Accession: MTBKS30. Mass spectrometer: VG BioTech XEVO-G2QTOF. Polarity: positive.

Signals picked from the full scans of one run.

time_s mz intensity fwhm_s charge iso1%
337 111.022 7.3e2 1 - -
337 627.164 4.7e2 1 - -
337 169.978 3.6e2 1 - -
337 763.128 4.2e2 1 - -
338 626.153 4.9e2 2 - -
338 675.226 3.4e2 2 1 57
338 579.189 6.0e2 4 - -
339 607.149 5.6e2 1 - -
339 674.237 5.7e2 1 - -
339 169.978 3.8e2 1 - -
339 510.178 3.8e2 0 - -
340 1290.174 3.3e2 1 - -
340 579.188 4.2e2 1 - -
340 589.254 5.3e2 1 - -
340 110.020 4.5e2 6 - -
341 112.018 4.6e2 5 - -
341 163.039 3.2e2 1 - -
341 163.043 3.6e2 1 - -
342 607.150 4.5e2 1 - -
342 130.968 3.3e2 1 - -
342 481.185 5.3e2 1 - -
342 545.226 3.5e2 2 - -
342 312.571 4.6e2 1 - -
342 545.217 4.8e2 3 - -
342 186.957 3.3e2 3 - -
342 550.213 3.3e2 1 1 41
342 549.211 5.3e2 1 - -
342 463.176 5.0e2 2 - -
342 333.084 4.8e2 2 - -
343 637.325 7.3e2 1 - -
343 333.092 4.5e2 1 - -
343 311.572 4.1e2 3 - -
343 549.216 8.8e2 3 1 34
345 504.204 4.8e2 2 1 51
345 717.309 5.7e2 2 - -
345 606.236 6.5e2 2 - -
345 529.215 4.5e2 1 - -
345 130.967 3.6e2 5 - -
345 528.190 4.9e2 1 - -
345 527.174 5.0e2 1 - -
346 504.211 6.2e2 4 - -
346 606.248 6.0e2 1 1 50
346 690.225 5.4e2 2 1 43
346 511.201 5.1e2 1 - -
346 600.212 3.2e2 1 - -
347 579.201 3.3e2 1 1 39
347 614.230 3.3e2 1 - -
347 599.184 3.1e2 1 - -
347 549.215 3.7e2 1 - -
348 509.179 3.6e2 1 - -
348 432.227 6.4e2 3 - -
348 599.200 7.1e2 3 1 29
348 163.038 4.1e2 1 - -
348 547.208 8.7e2 1 - -
348 579.188 3.2e2 2 - -
348 112.018 5.5e2 3 - -
349 450.235 5.1e2 1 - -
349 503.205 4.3e2 1 - -
349 110.020 4.5e2 3 - -
349 169.976 4.0e2 3 - -
349 503.219 3.6e2 1 - -
350 449.233 6.3e2 1 - -
350 599.195 3.1e2 1 - -
350 599.202 4.1e2 1 - -
350 163.040 3.8e2 1 - -
350 449.225 5.8e2 1 - -
350 503.212 3.6e2 1 - -
351 449.234 7.4e2 1 - -
351 613.276 5.3e2 1 - -
351 747.133 7.0e2 1 - -
351 749.127 3.1e2 2 - -
351 639.191 4.0e2 1 1 55
351 532.209 3.1e2 1 1 46
351 512.207 7.4e2 1 - -
351 1120.389 3.8e2 1 - -
351 591.155 3.6e2 1 - -
352 612.185 3.7e2 1 1 29
352 639.202 3.5e2 1 - -
352 527.194 3.3e2 1 - -
352 745.130 5.2e2 1 - -
352 1121.350 4.4e2 2 - -
352 158.959 4.0e2 1 - -
352 163.037 3.7e2 1 - -
352 1040.384 3.6e2 1 1 35
352 530.217 7.1e2 2 - -
352 503.214 4.4e2 1 1 33
352 749.146 3.7e2 1 - -
352 651.216 3.8e2 1 - -
352 1022.385 4.3e2 3 - -
353 1039.382 6.3e2 1 - -
353 749.123 4.7e2 0 - -
353 158.962 4.1e2 1 - -
353 459.156 3.4e2 2 - -
353 1039.402 5.5e2 2 1 71
353 651.185 4.7e2 1 - -
353 1218.333 4.2e2 2 - -
353 153.126 3.4e2 1 - -
353 745.142 3.3e2 1 - -
353 1121.370 7.3e2 2 - -
353 1217.339 6.9e2 1 - -
353 747.143 6.6e2 4 - -
353 1140.377 8.5e2 1 - -
353 563.200 6.9e2 2 1 41
353 1218.321 5.4e2 1 - -
353 190.956 3.1e2 1 - -
353 493.187 5.1e2 3 - -
353 1219.303 3.5e2 1 - -
354 1119.314 7.1e2 0 - -
354 1140.397 4.9e2 1 - -
354 1022.410 3.8e2 1 - -
354 531.188 4.2e2 1 - -
354 158.964 3.1e2 1 - -
354 1217.320 6.7e2 4 - -
354 1140.357 6.7e2 3 - -
354 509.176 3.9e2 1 - -
354 1121.353 8.1e2 1 - -
354 1021.372 5.6e2 2 - -
354 1120.375 7.8e2 1 - -
354 1140.374 7.7e2 1 - -
354 513.208 4.3e2 1 - -
354 1040.393 4.1e2 1 - -
354 459.168 6.6e2 3 - -
355 652.194 4.6e2 1 - -
355 1218.334 4.5e2 1 - -
355 1121.340 4.3e2 1 1 38
355 163.042 3.5e2 0 - -
355 509.182 4.0e2 1 - -
355 591.154 3.5e2 3 - -
355 563.185 3.3e2 1 - -
355 531.207 6.2e2 3 - -
355 543.284 3.1e2 1 - -
355 1219.300 3.1e2 1 - -
355 745.139 3.1e2 2 - -
356 644.382 3.8e2 2 - -
356 1119.356 8.0e2 1 - -
356 651.189 6.2e2 1 - -
356 612.182 3.8e2 1 - -
356 612.170 6.9e2 1 - -
356 749.130 3.9e2 1 - -
356 909.453 6.2e2 3 - -
357 643.382 8.4e2 3 - -
357 891.443 4.0e2 2 - -
357 512.209 6.3e2 1 - -
357 163.039 4.6e2 5 - -
357 747.138 4.3e2 2 - -
357 661.389 4.3e2 2 - -
357 612.182 3.6e2 1 - -
357 512.192 4.3e2 1 - -
358 910.440 3.9e2 1 - -
358 512.200 4.8e2 1 1 22
358 625.381 3.2e2 1 - -
358 611.148 3.7e2 1 - -
358 643.399 5.2e2 1 - -
359 565.206 3.2e2 1 - -
359 643.389 3.3e2 1 - -
359 662.264 7.0e2 1 - -
359 564.206 6.3e2 2 - -
359 484.208 5.6e2 1 - -
359 484.201 5.2e2 1 - -
359 564.185 5.0e2 1 - -
360 572.253 4.2e2 1 - -
360 564.217 3.2e2 1 - -
360 610.159 8.4e2 1 - -
360 544.202 7.3e2 1 - -
360 565.167 4.2e2 1 - -
361 572.238 3.4e2 1 - -
361 186.956 3.3e2 1 - -
361 483.204 6.8e2 1 - -
361 492.181 8.5e2 1 - -
361 564.196 6.2e2 3 - -
361 169.978 3.6e2 4 - -
361 566.161 3.5e2 1 - -
361 158.003 3.1e2 1 - -
361 511.183 7.1e2 2 - -
361 1070.402 3.8e2 1 1 78
361 572.253 7.8e2 2 1 32
361 303.566 4.2e2 0 - -
362 1070.421 3.3e2 1 - -
362 512.195 3.1e2 1 - -
362 566.161 3.7e2 1 - -
363 609.178 6.3e2 1 - -
363 566.149 5.7e2 1 - -
363 609.165 7.2e2 1 - -
364 545.228 3.7e2 1 - -
364 130.966 3.2e2 1 - -
364 110.020 5.1e2 1 - -
365 510.183 3.9e2 0 - -
365 609.165 5.2e2 1 - -
365 509.192 5.0e2 1 - -
365 563.207 4.7e2 1 - -
366 624.191 3.6e2 1 - -
366 139.987 3.6e2 1 - -
366 186.959 3.2e2 1 - -
367 624.201 5.4e2 1 - -
367 623.184 4.9e2 1 - -
367 191.164 3.6e2 1 - -
367 624.195 3.1e2 1 - -
368 186.956 3.2e2 1 - -
368 213.147 6.7e2 3 - -
368 609.160 3.2e2 3 - -
369 191.164 4.0e2 1 - -
369 229.121 3.8e2 1 - -
370 153.124 3.5e2 1 - -
371 186.955 3.4e2 1 - -
371 184.986 3.3e2 3 - -
371 511.202 5.1e2 1 - -
371 112.018 7.7e2 14 - -
372 226.180 8.2e2 3 - -
372 511.186 3.6e2 1 - -
372 128.952 3.1e2 1 - -
372 163.038 3.1e2 2 - -
372 465.227 6.2e2 3 1 28
372 186.954 3.2e2 1 - -
372 465.240 3.3e2 1 - -
374 511.189 3.6e2 2 - -
374 186.956 3.4e2 3 - -
374 153.124 3.5e2 2 - -
376 674.224 9.1e2 2 1 43
376 163.040 3.9e2 3 - -
376 169.974 3.5e2 2 - -
376 674.236 6.4e2 3 - -
377 169.978 3.3e2 4 - -
377 707.350 6.5e2 1 - -
378 423.289 5.3e2 3 1 23
378 184.983 3.2e2 3 - -
378 565.155 4.7e2 1 1 44
379 545.226 8.9e2 2 - -
379 163.039 3.6e2 1 1 20
380 1070.405 3.6e2 1 - -
380 566.146 3.3e2 1 - -
380 572.253 6.7e2 3 - -
380 219.176 3.1e2 2 - -
380 110.020 4.7e2 5 - -
381 163.038 3.3e2 1 - -
381 130.966 3.3e2 3 - -
381 545.238 3.8e2 1 - -
381 219.172 3.4e2 2 - -
382 153.127 3.7e2 7 - -
382 510.178 5.0e2 1 - -
382 184.987 3.2e2 3 - -
384 169.977 3.3e2 4 - -
384 163.041 3.9e2 1 - -
384 565.210 4.1e2 1 - -
385 565.220 3.5e2 1 1 55
385 565.211 6.2e2 1 1 31
386 110.020 4.5e2 2 - -
386 565.212 3.5e2 1 1 54
387 536.237 4.3e2 1 1 27
387 535.218 4.0e2 1 - -
388 553.235 7.2e2 0 - -
388 163.039 3.6e2 6 - -
388 589.205 8.7e2 1 - -
388 710.377 4.2e2 1 - -
388 590.218 3.7e2 3 - -
388 554.248 4.1e2 3 - -
389 153.128 3.4e2 2 - -
389 530.192 4.3e2 3 - -
389 425.307 5.5e2 2 1 46
389 407.292 5.3e2 2 - -
389 589.211 8.9e2 3 - -
389 553.230 4.4e2 1 - -
389 443.317 7.0e2 1 - -
389 530.182 3.3e2 1 - -
389 710.388 6.1e2 1 - -
389 426.308 3.4e2 1 - -
389 407.297 7.9e2 1 - -
390 529.199 7.3e2 1 - -
390 691.364 5.0e2 2 - -
390 443.313 4.8e2 3 - -
390 618.314 6.5e2 1 1 33
390 130.966 3.4e2 2 - -
390 618.321 5.3e2 1 1 44
390 184.986 3.3e2 1 - -
391 110.020 3.7e2 2 - -
391 709.389 3.2e2 1 - -
391 153.125 3.2e2 2 - -
392 565.209 3.6e2 2 - -
392 111.521 3.6e2 1 - -
393 153.128 3.7e2 2 - -
395 511.192 4.9e2 1 - -
395 130.966 3.5e2 2 - -
396 324.097 3.7e2 0 - -
397 153.128 3.4e2 1 - -
397 333.587 4.3e2 1 - -
397 449.196 7.7e2 1 - -
397 510.191 4.6e2 2 - -
397 449.202 7.0e2 1 - -
397 565.152 6.4e2 3 - -
397 334.084 6.3e2 2 2 37
397 316.107 5.7e2 2 - -
397 529.235 3.5e2 1 - -
397 491.169 3.2e2 2 - -
397 496.198 3.2e2 1 - -
397 550.158 3.3e2 3 - -
398 535.245 3.5e2 0 1 33
398 556.253 3.2e2 2 - -
398 495.207 5.7e2 2 - -
398 326.085 3.8e2 1 2 41
398 333.594 3.6e2 1 - -
398 544.218 5.5e2 1 - -
398 324.094 4.9e2 2 - -
398 510.178 4.2e2 1 - -
399 332.088 3.1e2 2 2 36
399 535.235 8.6e2 3 1 33
399 334.087 4.6e2 0 2 44
399 467.243 6.7e2 3 1 37
399 186.955 3.2e2 1 - -
399 549.147 5.9e2 1 - -
399 536.233 3.6e2 0 - -
399 325.081 4.4e2 1 - -
399 512.192 3.2e2 1 - -
400 163.035 3.6e2 0 - -
400 128.952 3.2e2 1 - -
400 529.201 3.4e2 1 - -
402 139.988 4.2e2 0 - -
402 169.975 3.5e2 1 - -
402 535.242 3.2e2 1 - -
402 184.986 4.1e2 2 - -
403 493.178 3.3e2 1 1 32
403 493.192 3.4e2 2 - -
404 90.506 3.3e2 3 - -
405 90.503 3.3e2 3 - -
405 169.977 3.3e2 3 - -
407 110.020 4.7e2 3 - -
407 163.039 4.0e2 6 - -
407 509.185 3.6e2 1 - -
409 509.176 6.1e2 2 - -
410 565.215 7.9e2 1 1 27
410 90.505 3.4e2 1 - -
410 510.187 3.6e2 3 - -
410 421.237 4.2e2 2 - -
410 509.198 3.6e2 1 - -
410 139.989 3.2e2 3 - -
410 519.206 8.7e2 4 1 30
411 566.215 3.4e2 1 1 33
411 295.227 3.1e2 2 1 27
412 184.985 3.7e2 5 - -
412 565.200 5.3e2 1 - -
412 586.230 3.8e2 2 - -
412 509.178 6.0e2 1 - -
413 90.507 3.6e2 2 - -
414 228.197 6.9e2 3 - -
414 228.193 5.6e2 3 - -
414 533.218 3.4e2 2 - -
414 630.280 3.8e2 3 1 53
415 671.344 3.1e2 2 1 46
415 130.966 3.1e2 3 - -
415 184.986 3.8e2 2 - -
415 295.230 3.1e2 1 - -
416 533.223 5.1e2 2 - -
416 163.039 5.1e2 1 1 10
416 184.984 3.9e2 1 - -
416 110.022 3.9e2 1 - -
416 228.195 5.0e2 3 - -
417 533.215 3.9e2 1 - -
418 158.154 6.9e2 4 - -
421 90.504 3.6e2 1 - -
421 184.989 3.3e2 1 - -
423 111.521 3.2e2 1 - -
423 184.982 3.2e2 1 - -
424 186.957 3.2e2 2 - -
424 214.092 3.2e2 2 - -
425 184.985 5.4e2 1 - -
426 90.506 3.1e2 1 - -
429 111.522 4.0e2 2 - -
431 90.506 3.2e2 2 - -
431 139.988 4.1e2 1 - -
432 110.020 4.2e2 3 - -
432 111.520 3.4e2 1 - -
432 184.988 3.6e2 1 - -
433 169.979 3.2e2 1 - -
434 163.040 4.2e2 1 - -
439 163.040 3.1e2 4 - -
440 184.985 4.5e2 6 - -
440 139.988 4.2e2 1 - -
441 158.966 3.8e2 1 - -
444 139.985 3.4e2 1 - -
445 261.058 3.4e2 1 1 28
446 261.052 4.2e2 4 - -
446 90.504 3.8e2 1 - -
446 245.078 7.2e2 3 - -
446 223.095 5.2e2 1 - -
447 223.102 3.7e2 0 - -
447 223.093 4.8e2 1 - -
447 90.508 3.8e2 1 - -
448 158.961 6.5e2 2 - -
448 163.038 3.8e2 3 - -
448 245.081 3.9e2 2 - -
449 184.987 5.6e2 2 - -
449 450.236 4.0e2 1 - -
450 449.229 3.6e2 1 - -
450 184.984 4.2e2 0 - -
451 111.521 3.4e2 1 - -
451 110.020 3.5e2 2 - -
453 90.506 3.8e2 2 - -
453 184.985 5.3e2 4 - -
454 158.957 3.9e2 1 - -
454 110.019 3.8e2 1 - -
455 209.057 3.6e2 1 - -
456 163.039 3.6e2 3 - -
